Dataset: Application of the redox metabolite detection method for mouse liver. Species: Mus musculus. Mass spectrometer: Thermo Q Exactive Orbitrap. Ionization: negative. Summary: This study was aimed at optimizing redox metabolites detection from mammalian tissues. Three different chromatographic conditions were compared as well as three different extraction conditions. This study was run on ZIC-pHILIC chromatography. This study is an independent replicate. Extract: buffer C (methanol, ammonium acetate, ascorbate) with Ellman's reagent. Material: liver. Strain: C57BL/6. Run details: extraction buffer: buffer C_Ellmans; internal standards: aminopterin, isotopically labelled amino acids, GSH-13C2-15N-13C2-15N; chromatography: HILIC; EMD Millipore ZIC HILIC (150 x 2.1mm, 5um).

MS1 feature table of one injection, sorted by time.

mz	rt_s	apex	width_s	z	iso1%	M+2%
242.221	305	7.5e4	25	-	-	-
250.145	305	6.3e4	15	-	-	-
181.992	305	6.2e4	9	-	-	-
229.959	305	6.2e4	4	-	-	-
185.969	305	6.2e4	9	-	-	-
201.992	305	5.7e4	9	-	-	-
117.056	305	5.6e4	19	-	-	-
335.017	305	5.3e4	6	-	-	-
228.979	305	4.8e4	4	-	-	-
394.759	305	4.7e4	9	-	-	-
353.201	305	4.3e4	7	-	-	-
292.964	305	4.0e4	3	-	-	-
283.256	305	3.9e4	6	-	-	-
394.987	306	5.8e5	6	-	-	-
242.982	306	2.4e5	4	-	-	-
154.985	306	2.2e5	7	-	-	-
398.956	306	1.9e5	4	-	-	-
461.983	306	1.7e5	4	-	-	-
352.971	306	1.6e5	4	-	-	-
244.974	306	1.4e5	3	-	-	-
261.996	306	1.4e5	4	-	-	-
262.988	306	1.3e5	5	-	-	-
264.161	306	1.2e5	9	-	-	-
428.933	306	1.1e5	6	-	-	-
261.974	306	1.0e5	3	-	-	-
155.108	306	9.4e4	7	-	-	-
328.046	306	8.8e4	3	-	-	-
301.012	306	8.3e4	3	-	-	-
275.973	306	8.2e4	4	-	-	-
395.023	306	7.3e4	7	-	-	-
127.040	306	7.0e4	4	-	-	-
219.170	306	6.9e4	6	-	-	-
333.094	306	6.0e4	10	-	-	-
599.979	306	5.6e4	4	-	-	-
224.083	306	5.4e4	4	-	-	-
244.008	306	5.1e4	4	-	-	-
232.986	306	5.0e4	4	-	-	-
499.971	306	4.9e4	6	-	-	-
241.145	306	4.8e4	6	-	-	-
367.359	306	4.5e4	7	-	-	-
299.044	306	4.4e4	4	-	-	-
89.022	308	5.9e5	13	-	-	-
431.588	308	1.0e5	13	2	42	-
112.986	308	8.3e4	49	-	-	-
135.066	308	7.3e4	13	-	-	-
721.160	308	6.5e4	25	-	-	-
341.080	308	6.0e4	12	-	-	-
192.998	308	5.6e4	7	-	-	-
245.030	308	5.1e4	4	-	-	-
257.240	308	4.8e4	4	-	-	-
232.993	308	4.0e4	4	-	-	-
89.015	309	1.5e5	7	-	-	-
160.062	309	1.1e5	40	-	-	-
89.014	309	9.4e4	6	-	-	-
145.051	309	7.5e4	13	-	-	-
116.929	309	5.5e4	6	-	-	-
818.560	309	4.7e4	9	-	-	-
292.965	309	3.7e4	4	-	-	-
598.975	311	2.0e5	3	-	-	-
532.946	311	6.1e4	5	-	-	-
255.032	311	5.4e4	6	-	-	-
169.087	311	4.4e4	9	-	-	-
472.942	311	4.3e4	4	-	-	-
98.025	312	6.0e4	16	-	-	-
154.943	312	5.4e4	28	-	-	-
135.945	312	5.3e4	9	-	-	-
298.157	312	3.8e4	9	-	-	-
425.059	313	5.7e4	25	-	-	-
189.058	314	3.1e5	16	-	-	-
121.041	314	8.9e4	55	-	-	-
199.038	314	8.5e4	15	-	-	-
122.968	314	7.8e4	24	-	-	-
155.108	314	5.5e4	21	-	-	-
171.067	314	4.1e4	7	-	-	-
116.960	315	1.2e5	55	-	-	-
188.061	315	9.6e4	13	-	-	-
200.174	315	9.4e4	111	-	-	-
99.009	315	9.1e4	15	-	-	-
197.006	315	8.3e4	15	-	-	-
235.121	315	7.9e4	15	-	-	-
239.202	315	6.8e4	10	-	-	-
258.000	315	5.8e4	6	-	-	-
270.252	315	4.8e4	4	-	-	-
707.145	315	4.7e4	9	-	-	-
252.073	315	4.1e4	7	-	-	-
262.153	315	4.1e4	4	-	-	-
283.256	315	4.1e4	7	-	-	-
277.944	315	4.0e4	4	-	-	-
129.019	317	4.2e5	9	-	-	-
157.013	317	2.4e5	18	-	-	-
71.014	317	2.1e5	24	-	-	-
84.009	317	5.8e4	12	-	-	-
245.030	317	4.2e4	4	-	-	-
147.030	318	6.1e5	24	-	-	-
237.125	318	1.7e5	124	1	13	-
179.989	318	1.0e5	42	-	-	-
574.969	318	7.6e4	12	-	-	-
137.036	318	5.9e4	9	-	-	-
277.145	318	5.1e4	4	-	-	-
294.135	318	4.0e4	4	-	-	-
394.924	319	4.6e4	6	-	-	-
87.009	320	3.4e5	31	-	-	-
89.030	320	1.3e5	7	-	-	-
417.951	320	1.1e5	52	-	-	-
301.057	320	9.9e4	15	-	-	-
213.186	320	8.8e4	31	-	-	-
192.998	320	8.1e4	10	-	-	-
194.046	320	5.8e4	6	-	-	-
115.021	321	1.8e5	30	-	-	-
245.048	321	1.6e5	16	-	-	-
89.016	321	1.4e5	12	-	-	-
114.936	321	7.5e4	28	-	-	-
288.918	321	7.0e4	6	-	-	-
146.046	321	4.7e4	9	-	-	-
258.921	321	4.2e4	12	-	-	-
168.082	323	1.4e5	77	-	-	-
255.032	323	5.0e4	4	-	-	-
275.973	323	4.9e4	9	-	-	-
203.104	323	4.4e4	9	-	-	-
244.051	323	4.2e4	10	-	-	-
456.940	324	1.6e5	30	-	-	-
522.911	324	8.8e4	4	-	-	-
222.012	324	5.4e4	10	-	-	-
239.140	324	5.2e4	23	-	-	-
114.024	324	4.6e4	18	-	-	-
283.256	324	3.9e4	3	-	-	-
251.004	324	3.8e4	9	-	-	-
309.174	325	7.0e4	6	-	-	-
303.975	326	5.5e5	3	1	8	5
155.000	326	5.3e5	9	-	-	-
276.988	326	4.7e5	3	-	-	-
196.979	326	4.2e5	6	-	-	-
148.994	326	4.0e5	6	1	12	-
321.985	326	3.7e5	3	1	14	-
793.942	326	3.6e5	7	1	28	-
261.981	326	3.4e5	3	-	-	-
582.019	326	3.3e5	3	-	-	-
193.008	326	3.0e5	6	-	-	-
531.944	326	2.4e5	3	1	26	-
227.005	326	2.4e5	3	-	-	-
232.974	326	2.3e5	3	-	-	-
170.995	326	2.2e5	6	-	-	-
151.981	326	2.1e5	6	-	-	-
205.987	326	2.0e5	4	-	-	-
398.956	326	2.0e5	3	-	-	-
277.996	326	1.8e5	3	-	-	-
298.990	326	1.8e5	6	-	-	-
213.992	326	1.8e5	6	-	-	-
242.982	326	1.8e5	3	-	-	-
461.983	326	1.5e5	3	-	-	-
277.944	326	1.5e5	6	-	-	-
87.885	326	1.4e5	6	-	-	-
481.973	326	1.3e5	3	-	-	-
233.981	326	1.1e5	4	-	-	-
158.127	326	1.0e5	63	-	-	-
514.284	326	8.5e4	4	-	-	-
230.982	326	7.3e4	6	-	-	-
277.976	326	6.8e4	4	-	-	-
261.974	326	6.6e4	4	-	-	-
244.986	326	5.6e4	4	-	-	-
301.011	326	5.3e4	4	-	-	-
662.126	326	4.9e4	3	-	-	-
335.017	326	4.1e4	6	-	-	-
278.983	326	3.8e4	7	-	-	-
472.914	327	5.3e4	7	-	-	-
229.016	327	4.9e4	6	-	-	-
89.022	329	5.2e5	9	-	-	-
185.155	329	7.3e4	225	-	-	-
194.075	329	5.0e4	17	-	-	-
234.158	329	4.4e4	3	-	-	-
140.978	329	4.2e4	28	-	-	-
144.111	330	9.4e4	208	-	-	-
270.975	330	5.8e4	12	-	-	-
98.025	330	5.7e4	167	-	-	-
188.939	330	5.7e4	7	-	-	-
288.986	330	4.0e4	6	-	-	-
74.991	332	7.1e4	27	-	-	-
194.046	332	5.8e4	13	-	-	-
255.032	332	5.5e4	6	-	-	-
198.954	332	5.0e4	9	-	-	-
141.092	332	4.8e4	168	-	-	-
598.975	333	2.7e5	3	-	-	-
661.122	333	8.7e4	3	-	-	-
561.991	333	5.5e4	5	-	-	-
514.284	333	4.0e4	3	-	-	-
303.975	333	6.2e5	3	1	16	-
273.976	333	5.9e5	3	1	18	-
86.000	333	4.1e5	48	-	-	-
531.943	333	3.9e5	3	1	19	13
193.008	333	3.6e5	9	-	-	-
98.743	333	3.3e5	9	-	-	-
120.999	333	3.2e5	9	-	-	-
261.980	333	3.1e5	3	-	-	-
321.985	333	3.0e5	3	-	-	-
187.049	333	2.4e5	9	-	-	-
481.973	333	2.4e5	3	-	-	-
87.885	333	2.3e5	9	-	-	-
398.956	333	2.3e5	3	-	-	-
232.974	333	2.2e5	3	-	-	-
242.982	333	2.1e5	3	-	-	-
107.991	333	2.1e5	9	-	-	-
277.944	333	2.0e5	3	-	-	-
461.983	333	2.0e5	3	-	-	-
154.985	333	2.0e5	9	-	-	-
582.019	333	1.8e5	3	-	-	-
813.926	333	1.8e5	9	-	-	-
227.005	333	1.7e5	3	-	-	-
199.010	333	1.7e5	9	-	-	-
87.883	333	1.7e5	7	-	-	-
151.981	333	1.5e5	9	-	-	-
277.996	333	1.4e5	3	-	-	-
124.994	333	1.4e5	7	-	-	-
185.969	333	1.1e5	6	-	-	-
233.981	333	1.1e5	3	-	-	-
272.002	333	1.1e5	3	-	-	-
154.963	333	1.1e5	9	-	-	-
245.982	333	1.0e5	3	-	-	-
410.959	333	9.1e4	3	-	-	-
289.037	333	8.8e4	3	-	-	-
586.993	333	7.6e4	3	-	-	-
418.943	333	6.8e4	3	-	-	-
278.983	333	5.7e4	6	-	-	-
301.011	333	5.3e4	4	-	-	-
232.925	333	4.8e4	5	-	-	-
116.080	333	4.6e4	7	-	-	-
244.986	333	4.2e4	4	-	-	-
472.942	333	4.1e4	9	-	-	-
292.965	333	4.1e4	4	-	-	-
460.902	333	3.9e4	6	-	-	-
200.018	335	2.4e5	9	-	-	-
254.698	335	1.5e5	3	-	-	-
253.093	335	1.1e5	16	-	-	-
326.926	335	5.4e4	6	-	-	-
142.087	335	4.4e4	9	-	-	-
457.943	335	3.8e4	3	-	-	-
273.976	336	6.3e5	3	-	-	-
196.979	336	4.8e5	7	-	-	-
131.091	336	3.7e5	22	1	7	-
260.981	336	3.3e5	3	-	-	-
398.968	336	2.2e5	4	-	-	-
321.985	336	2.2e5	3	-	-	-
232.974	336	2.2e5	3	-	-	-
227.005	336	1.8e5	3	-	-	-
481.973	336	1.8e5	3	-	-	-
277.944	336	1.3e5	4	-	-	-
394.923	336	1.3e5	2	-	-	-
461.983	336	1.3e5	7	-	-	-
272.002	336	1.2e5	6	-	-	-
582.020	336	1.1e5	6	-	-	-
106.996	336	9.8e4	21	-	-	-
277.996	336	8.9e4	4	-	-	-
243.062	336	8.6e4	10	-	-	-
395.016	336	8.5e4	6	-	-	-
99.009	336	8.2e4	16	-	-	-
309.985	336	8.1e4	6	-	-	-
231.014	336	7.1e4	22	-	-	-
244.974	336	5.8e4	9	-	-	-
459.601	338	4.0e4	11	-	-	-
275.004	339	2.1e5	31	1	7	14
782.950	339	7.4e4	24	-	-	-
689.156	340	3.9e4	10	-	-	-
367.991	342	8.2e4	19	-	-	-
230.010	342	4.7e5	30	-	-	-
129.019	342	4.4e5	19	-	-	-
386.974	342	1.5e5	19	-	-	-
366.997	342	1.4e5	17	-	-	-
152.002	342	9.3e4	25	-	-	-
181.992	342	6.3e4	33	-	-	-
232.006	342	5.2e4	12	-	-	-
364.968	342	4.3e4	9	-	-	-
150.002	344	1.9e5	36	-	-	-
165.997	344	1.3e5	28	-	-	-
275.996	344	1.3e5	27	-	-	-
366.987	345	5.9e5	23	-	-	-
123.999	345	3.2e5	36	1	5	-
241.020	345	2.0e5	27	-	-	-
167.005	345	1.3e5	31	-	-	-
197.031	345	1.1e5	33	-	-	-
185.082	345	3.9e4	12	-	-	-
177.041	347	9.6e4	24	-	-	-
170.028	347	4.1e4	48	-	-	-
321.001	348	2.5e5	24	-	-	-
233.030	348	7.8e4	24	-	-	-
568.108	348	3.7e4	9	-	-	-
248.021	349	3.9e4	18	-	-	-
198.954	350	5.8e4	19	-	-	-
329.048	350	4.8e4	21	-	-	-
224.083	350	4.0e4	21	-	-	-
142.998	350	3.9e4	9	-	-	-
125.024	350	3.8e4	22	-	-	-
598.082	351	1.2e5	17	1	32	12
394.931	351	9.6e4	12	-	-	-
163.025	351	5.7e4	42	-	-	-
153.992	351	5.6e4	30	-	-	-
294.180	351	4.0e4	7	-	-	-
116.035	353	1.2e5	18	-	-	-
355.052	354	3.7e4	6	-	-	-
116.072	354	3.0e5	6	-	-	-
205.065	354	1.3e5	21	-	-	-
424.579	354	1.2e5	17	2	39	-
470.190	354	5.5e4	12	-	-	-
351.056	354	5.3e4	19	-	-	-
430.073	354	4.7e4	7	-	-	-
137.025	354	4.4e4	37	-	-	-
260.987	354	3.9e4	6	-	-	-
142.015	354	3.8e4	10	-	-	-
182.536	356	1.1e5	10	-	-	-
119.035	356	9.1e4	13	-	-	-
155.010	356	8.4e4	10	-	-	-
204.540	356	7.1e4	10	-	-	-
150.017	356	5.2e4	7	-	-	-
176.093	356	5.2e4	10	-	-	-
215.838	356	4.1e4	7	-	-	-
314.100	356	3.9e4	5	-	-	-
289.056	357	2.8e5	21	1	14	-
126.905	357	2.4e5	10	-	-	-
99.009	357	1.1e5	18	-	-	-
535.154	357	1.0e5	13	1	28	-
387.821	357	6.1e4	8	-	-	-
173.082	357	5.0e4	19	-	-	-
127.077	357	4.3e4	19	-	-	-
396.116	357	4.3e4	10	-	-	-
220.147	357	4.2e4	5	-	-	-
281.114	357	4.2e4	28	-	-	-
557.138	358	5.0e4	16	-	-	-
268.070	359	9.9e4	14	-	-	-
147.066	359	9.2e4	13	-	-	-
321.985	359	8.9e4	4	-	-	-
395.000	359	7.6e4	4	-	-	-
394.931	359	7.6e4	10	-	-	-
398.968	359	6.8e4	4	-	-	-
384.153	359	5.4e4	10	-	-	-
205.987	359	5.3e4	22	-	-	-
213.992	359	4.8e4	18	-	-	-
257.996	359	4.7e4	4	-	-	-
351.979	359	4.3e4	9	-	-	-
136.028	359	4.2e4	9	-	-	-
461.983	359	3.8e4	3	-	-	-
257.970	359	3.7e4	6	-	-	-
142.999	360	2.8e5	9	-	-	-
204.087	360	2.3e5	25	-	-	-
320.063	360	1.9e5	9	-	-	-
139.051	360	1.7e5	12	-	-	-
302.052	360	1.5e5	10	-	-	-
283.069	360	5.8e4	18	-	-	-
267.058	360	5.2e4	9	-	-	-
305.030	360	4.5e4	13	-	-	-
429.152	360	4.0e4	18	-	-	-
406.135	361	1.1e5	15	1	19	-
103.040	362	3.3e5	15	-	-	-
137.105	362	1.7e5	18	-	-	-
225.186	362	5.6e4	21	-	-	-
415.009	363	7.3e4	11	1	25	-
348.088	363	7.1e4	19	-	-	-
203.020	363	5.2e4	15	-	-	-
146.025	363	5.0e4	147	-	-	-
260.987	363	4.1e4	3	-	-	-
222.982	365	6.1e4	12	-	-	-
201.113	365	5.3e4	22	-	-	-
173.540	366	1.4e5	16	-	-	-
103.999	366	5.4e4	40	-	-	-
105.936	366	4.4e4	70	-	-	-
100.040	366	4.1e4	12	-	-	-
187.061	366	4.0e4	19	-	-	-
178.072	367	5.5e5	19	1	8	-
142.999	367	3.7e5	18	-	-	-
347.026	367	2.3e5	14	-	-	-
495.120	367	1.1e5	19	1	28	-
361.089	369	1.9e5	12	-	-	-
102.020	369	7.0e4	39	-	-	-
154.058	369	5.8e4	19	-	-	-
148.044	370	5.7e5	12	1	7	5
111.009	370	2.7e5	31	-	-	-
144.030	370	1.2e5	13	-	-	-
169.062	370	8.4e4	15	-	-	-
126.020	370	6.7e4	15	-	-	-
125.072	370	6.1e4	13	-	-	-
379.100	372	3.6e5	11	1	18	3
173.009	372	6.3e5	39	1	8	-
112.988	372	1.6e5	34	-	-	-
93.035	372	1.6e5	108	-	-	-
225.065	372	1.1e5	16	-	-	-
145.062	372	9.9e4	13	-	-	-
126.987	372	9.2e4	16	-	-	-
83.014	372	7.3e4	99	-	-	-
336.058	372	6.2e4	12	-	-	-
175.025	372	5.8e4	34	-	-	-
202.109	372	5.7e4	34	-	-	-
209.054	373	1.1e5	16	-	-	-
127.051	373	5.2e4	16	-	-	-
185.082	373	4.6e4	107	-	-	-
93.019	373	4.0e4	6	-	-	-
273.976	375	6.1e5	3	-	-	-
426.937	375	5.1e5	3	1	16	-
520.964	375	5.1e5	3	-	-	-
276.988	375	3.6e5	3	-	-	-
321.985	375	3.1e5	3	-	-	-
261.980	375	2.9e5	3	-	-	-
362.994	375	2.0e5	3	-	-	-
275.013	375	1.9e5	3	-	-	-
